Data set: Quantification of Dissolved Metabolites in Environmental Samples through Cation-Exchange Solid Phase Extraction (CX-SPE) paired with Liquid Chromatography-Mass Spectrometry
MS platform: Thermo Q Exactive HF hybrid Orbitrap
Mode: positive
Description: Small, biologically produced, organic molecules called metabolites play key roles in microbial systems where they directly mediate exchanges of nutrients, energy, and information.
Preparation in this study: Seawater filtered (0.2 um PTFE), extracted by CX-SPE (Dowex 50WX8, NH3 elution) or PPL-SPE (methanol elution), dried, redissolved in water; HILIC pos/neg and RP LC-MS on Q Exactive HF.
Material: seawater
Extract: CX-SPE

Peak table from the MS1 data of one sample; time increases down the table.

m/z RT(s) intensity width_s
198.124 918 1.8e4 68
127.062 918 1.4e4 9
360.868 919 2.7e4 50
328.844 920 1.7e4 54
193.095 923 2.6e4 106
262.872 924 2.3e4 45
397.990 924 1.8e4 63
156.102 924 1.5e4 9
206.909 924 1.4e4 58
420.878 928 1.8e4 195
105.045 929 5.0e4 13
302.244 931 3.5e4 583
105.045 941 4.6e4 9
135.102 941 1.5e4 82
181.170 944 1.5e4 183
105.045 945 4.8e4 6
200.968 946 1.8e4 87
133.064 947 1.8e4 94
114.103 947 1.4e4 9
141.984 949 2.5e4 84
194.998 950 1.8e4 55
165.991 950 1.6e4 42
178.986 951 3.9e4 83
208.934 951 3.4e4 53
222.950 951 1.6e4 72
105.045 952 4.8e4 13
232.912 952 1.5e4 68
169.002 955 1.4e4 41
207.018 956 4.8e4 70
139.988 957 5.5e4 91
214.984 957 2.8e4 65
209.013 957 2.1e4 43
186.953 957 2.0e4 46
128.071 957 1.4e4 15
193.002 958 5.0e4 77
156.991 959 7.0e4 44
158.986 959 2.8e4 26
139.098 959 1.5e4 37
294.952 961 4.8e4 392
115.964 961 2.9e4 43
